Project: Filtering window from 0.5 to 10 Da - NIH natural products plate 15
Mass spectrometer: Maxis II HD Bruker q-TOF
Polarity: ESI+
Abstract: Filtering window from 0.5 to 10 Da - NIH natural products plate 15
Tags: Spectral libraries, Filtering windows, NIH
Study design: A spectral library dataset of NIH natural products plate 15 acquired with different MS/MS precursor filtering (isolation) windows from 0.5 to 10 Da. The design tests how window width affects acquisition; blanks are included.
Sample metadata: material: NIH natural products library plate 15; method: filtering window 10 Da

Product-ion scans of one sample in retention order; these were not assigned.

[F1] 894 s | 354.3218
<x>99.0620 113.0779 117.0741 131.0896 249.1857 295.2826 313.2926 331.3028 332.3055 354.3200</x>
<height>29.6 27.4 31.4 32.6 33.7 28.7 78.9 100.0 24.6 31.2</height>

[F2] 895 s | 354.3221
<x>99.0622 113.0784 117.0735 131.0891 295.2812 313.2924 314.2922 331.3036 332.3041 354.3197</x>
<height>24.9 27.9 28.6 26.1 26.7 68.5 20.7 100.0 32.3 28.6</height>

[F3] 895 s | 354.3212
<x>99.0628 113.0782 117.0737 131.0888 295.2809 313.2925 314.2944 331.3017 332.3051 354.3173</x>
<height>23.9 25.3 21.9 28.8 30.1 70.5 20.6 100.0 26.8 29.9</height>

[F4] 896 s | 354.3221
<x>99.0628 113.0777 117.0734 131.0883 295.2818 313.2915 314.2939 331.3031 332.3055 354.3175</x>
<height>20.5 31.8 26.5 29.9 25.3 70.0 18.2 100.0 22.1 29.1</height>

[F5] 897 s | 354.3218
<x>99.0624 113.0780 117.0728 131.0893 295.2810 313.2919 314.2946 331.3022 332.3045 354.3175</x>
<height>19.8 27.0 22.5 24.4 25.9 63.1 16.7 100.0 25.8 24.5</height>

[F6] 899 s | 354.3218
<x>99.0623 113.0788 117.0727 131.0883 295.2806 313.2923 314.2950 331.3022 332.3053 354.3170</x>
<height>26.7 25.4 23.6 21.9 20.6 59.3 14.0 100.0 19.2 21.5</height>

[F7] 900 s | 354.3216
<x>99.0631 113.0780 117.0740 131.0893 295.2809 313.2918 314.2946 331.3027 332.3064 354.3182</x>
<height>19.9 22.6 17.7 20.0 30.4 60.3 17.0 100.0 23.2 31.4</height>

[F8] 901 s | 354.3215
<x>99.0630 113.0783 117.0727 131.0884 295.2823 313.2917 314.2954 331.3028 332.3059 354.3188</x>
<height>19.8 27.1 27.0 31.6 29.4 58.3 19.2 100.0 29.4 32.7</height>

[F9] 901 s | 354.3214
<x>99.0626 113.0778 117.0728 131.0894 295.2827 313.2929 314.2927 331.3040 332.3041 354.3189</x>
<height>22.9 25.8 25.2 26.1 27.5 61.5 20.7 100.0 29.2 31.9</height>

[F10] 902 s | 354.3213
<x>99.0626 113.0788 117.0729 131.0889 295.2810 313.2919 314.2943 331.3032 332.3068 354.3181</x>
<height>22.9 20.7 26.4 30.0 24.2 63.1 17.4 100.0 28.9 29.0</height>

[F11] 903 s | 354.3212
<x>99.0622 113.0788 117.0737 131.0893 295.2806 313.2921 314.2964 331.3029 332.3030 354.3186</x>
<height>19.3 18.9 22.2 25.8 22.3 63.3 17.8 100.0 25.4 33.9</height>

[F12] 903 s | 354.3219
<x>99.0625 113.0777 117.0739 131.0888 295.2813 313.2921 314.2949 331.3027 332.3044 354.3173</x>
<height>22.1 20.0 18.6 19.6 26.4 62.4 14.6 100.0 26.2 30.4</height>

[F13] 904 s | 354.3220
<x>99.0630 113.0781 117.0730 131.0887 295.2806 313.2917 314.2948 331.3019 332.3048 354.3183</x>
<height>20.8 27.4 20.3 25.6 26.6 60.3 19.0 100.0 27.6 34.2</height>

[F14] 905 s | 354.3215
<x>77.0065 99.0624 113.0779 117.0737 131.0888 295.2822 313.2915 331.3018 332.3054 354.3183</x>
<height>19.8 25.2 25.6 30.1 35.2 23.8 60.8 100.0 23.9 31.0</height>

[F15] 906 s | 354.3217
<x>99.0625 113.0783 117.0731 131.0883 295.2800 313.2916 314.2964 331.3030 332.3036 354.3183</x>
<height>20.3 26.7 21.1 21.8 22.6 67.1 17.2 100.0 23.1 31.0</height>

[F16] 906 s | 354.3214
<x>99.0624 113.0784 117.0733 131.0887 295.2810 313.2908 314.2949 331.3022 332.3051 354.3180</x>
<height>17.4 24.0 22.2 26.9 24.6 59.3 17.9 100.0 26.7 28.6</height>

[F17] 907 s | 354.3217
<x>99.0624 113.0780 117.0732 131.0886 295.2817 313.2917 314.2948 331.3018 332.3039 354.3181</x>
<height>18.6 23.9 23.1 25.4 32.8 60.1 16.9 100.0 23.1 29.6</height>

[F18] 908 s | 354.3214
<x>99.0626 113.0781 117.0731 131.0887 295.2813 313.2907 314.2935 331.3018 332.3041 354.3178</x>
<height>23.9 24.0 22.4 32.4 29.7 73.3 18.0 100.0 22.4 24.8</height>

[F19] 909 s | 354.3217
<x>99.0627 113.0779 117.0732 131.0884 295.2802 313.2915 314.2943 331.3026 332.3051 354.3180</x>
<height>20.5 23.8 25.0 22.6 25.7 61.1 15.4 100.0 25.6 24.9</height>

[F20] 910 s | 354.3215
<x>99.0623 113.0776 117.0727 131.0893 295.2819 313.2915 314.2924 331.3026 332.3039 354.3164</x>
<height>26.4 25.5 28.5 36.1 24.3 66.2 20.2 100.0 24.4 29.3</height>

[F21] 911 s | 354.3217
<x>99.0623 113.0787 117.0732 131.0889 295.2819 313.2925 314.2952 331.3026 332.3060 354.3173</x>
<height>17.1 20.6 23.9 23.4 29.1 70.5 15.1 100.0 23.6 33.0</height>

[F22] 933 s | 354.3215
<x>77.0059 99.0632 113.0778 117.0729 131.0894 295.2837 313.2917 331.3018 332.3052 354.3169</x>
<height>15.3 24.0 24.0 21.3 26.3 21.1 72.8 100.0 27.7 32.2</height>

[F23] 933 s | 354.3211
<x>99.0625 113.0779 117.0724 131.0894 295.2798 313.2916 314.2947 331.3034 332.3049 354.3183</x>
<height>15.5 17.6 20.3 13.8 27.1 66.4 14.7 100.0 25.5 32.3</height>

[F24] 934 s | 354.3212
<x>99.0617 113.0775 117.0733 131.0880 147.0836 313.2931 314.2953 331.3019 332.3057 354.3189</x>
<height>21.9 14.4 15.1 23.7 13.4 61.1 16.7 100.0 26.1 26.5</height>

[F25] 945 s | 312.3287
<x>80.9489 102.0908 135.0446 200.8625 258.8654 276.8737 308.9040 309.1303 310.1346 312.3273</x>
<height>4.2 3.2 11.1 4.1 10.7 9.1 5.2 7.7 3.7 100.0</height>

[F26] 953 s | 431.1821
<x>162.9068 165.1014 194.9994 267.0817 426.3091 427.0205 427.3055 427.3573 429.3091 431.1775</x>
<height>2.3 1.9 1.6 1.3 2.0 1.5 7.5 1.7 2.1 100.0</height>

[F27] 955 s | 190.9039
<x>116.9504 135.0472 135.9703 137.9646 145.9534 163.9639 167.0701 170.9194 187.0903 189.1164</x>
<height>88.1 81.5 63.9 50.2 83.8 100.0 76.1 41.1 75.9 58.9</height>

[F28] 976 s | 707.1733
<x>223.0659 299.0620 355.0701 356.0711 357.0667 359.0294 371.1013 372.1027 429.0896 707.1696</x>
<height>14.4 10.5 32.3 16.2 12.4 10.2 23.5 14.1 11.6 100.0</height>

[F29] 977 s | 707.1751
<x>223.0643 297.0823 299.0637 355.0700 356.0749 357.0689 371.1011 372.1024 429.0891 707.1667</x>
<height>18.6 10.4 10.0 25.4 12.3 10.0 30.1 11.9 11.7 100.0</height>

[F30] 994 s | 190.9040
<x>114.0909 115.9619 116.9510 117.9594 118.9701 134.9619 145.9537 148.9609 167.0723 186.1898</x>
<height>54.4 40.1 82.5 67.5 48.4 50.2 100.0 40.6 72.7 41.8</height>

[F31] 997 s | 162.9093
<x>79.0242 90.9780 102.0941 124.0842 125.0843 135.9701 148.9669 158.0926 158.1542 159.1600</x>
<height>9.2 12.9 9.2 23.3 8.6 11.7 10.0 9.3 100.0 9.3</height>

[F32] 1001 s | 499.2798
<x>253.0430 284.8156 309.1045 310.1138 365.1672 366.1703 421.2307 422.2414 477.2907 499.2746</x>
<height>1.7 2.6 4.6 1.2 11.5 4.0 5.6 1.4 3.6 100.0</height>

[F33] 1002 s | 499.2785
<x>162.9086 253.0402 309.1035 365.1675 366.1704 421.2278 422.2359 477.2916 478.2896 499.2742</x>
<height>1.3 1.7 3.8 11.1 5.2 5.3 2.3 2.9 1.3 100.0</height>

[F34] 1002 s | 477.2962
<x>147.1180 253.0427 254.0450 309.1049 310.1086 365.1677 366.1715 421.2303 422.2347</x>
<height>4.9 33.1 6.0 72.7 13.9 100.0 27.6 21.6 4.5</height>

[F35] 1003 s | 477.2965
<x>121.0123 147.1176 253.0423 309.1061 310.1097 365.1682 366.1706 421.2277 422.2345 475.3950</x>
<height>5.2 7.5 37.9 76.8 13.3 100.0 23.5 20.3 6.1 6.8</height>

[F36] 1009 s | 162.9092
<x>102.0917 115.9655 116.9769 117.9591 124.0845 143.9619 148.9597 158.0941 158.1551</x>
<height>4.4 8.5 4.6 7.0 13.7 6.4 5.0 4.7 100.0</height>

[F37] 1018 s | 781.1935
<x>223.0647 299.0614 355.0713 356.0710 371.1004 372.1030 373.0990 429.0894 693.9883 781.1857</x>
<height>23.1 19.8 47.7 26.3 37.3 18.1 14.8 15.7 14.9 100.0</height>

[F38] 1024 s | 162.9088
<x>79.0193 114.9588 115.9643 116.9657 124.0854 148.9632 158.0861 158.1545 159.1521 162.9053</x>
<height>5.6 6.9 8.0 6.6 12.7 5.2 6.0 100.0 7.5 10.0</height>

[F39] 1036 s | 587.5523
<x>190.9011 587.5472</x>
<height>0.6 100.0</height>

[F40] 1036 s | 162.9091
<x>79.0219 90.9776 102.0921 114.9558 115.9634 124.0853 128.9649 148.9613 158.1554 159.1593</x>
<height>7.2 21.4 19.5 8.4 8.4 12.1 8.2 12.5 100.0 14.6</height>

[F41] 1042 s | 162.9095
<x>90.9766 115.9645 117.9582 124.0859 143.9601 148.9591 158.1542 159.1575 161.0874 162.9065</x>
<height>16.7 7.0 6.3 16.4 11.5 6.3 100.0 9.6 6.3 9.7</height>

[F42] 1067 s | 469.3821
<x>90.9768 190.9004 199.0210 239.1313 239.1419 287.1743 288.1773 381.8022 465.2419 469.3775</x>
<height>3.6 6.8 1.9 3.5 2.6 29.3 3.2 2.7 2.6 100.0</height>

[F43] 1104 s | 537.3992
<x>143.0164 282.2777 537.3950</x>
<height>1.9 0.8 100.0</height>

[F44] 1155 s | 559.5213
<x>559.3804 559.5173</x>
<height>1.0 100.0</height>

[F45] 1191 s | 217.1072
<x>80.9487 90.9760 198.9770 212.1192 213.1158 213.1428 214.2543 215.1278 215.2578 217.1060</x>
<height>13.6 10.5 7.1 15.3 11.9 11.9 40.8 12.6 6.0 100.0</height>

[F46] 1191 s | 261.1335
<x>90.9769 215.8908 233.9000 235.9023 257.1417 257.1547 257.1654 258.2798 259.1176 261.1320</x>
<height>10.1 3.9 6.0 4.9 5.3 7.0 5.5 5.1 6.0 100.0</height>

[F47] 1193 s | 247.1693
<x>124.0873 125.0888 141.9601 153.9606 159.9699 208.8842 226.8938 230.8912 242.2856 247.1674</x>
<height>100.0 7.3 10.9 9.3 8.1 7.2 10.8 7.4 17.9 18.2</height>

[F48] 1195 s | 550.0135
<x>113.9642 115.9601 133.9710 508.9831 525.9999 526.9936 527.4922 527.9938 538.5004 539.0020</x>
<height>8.2 61.7 26.4 13.4 8.0 100.0 26.7 14.1 19.6 6.4</height>

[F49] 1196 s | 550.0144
<x>113.9649 115.9600 133.9708 508.9822 525.9938 526.9946 527.4942 527.9965 538.5033 539.0026</x>
<height>11.7 75.2 33.1 16.2 7.5 100.0 28.0 13.7 20.4 5.8</height>

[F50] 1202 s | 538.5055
<x>58.9625 95.0106 150.9680 320.8298 424.4758 442.4887 451.4911 480.4765 498.4921 507.4984</x>
<height>13.1 22.5 13.2 23.4 20.7 17.2 19.6 46.1 100.0 35.0</height>
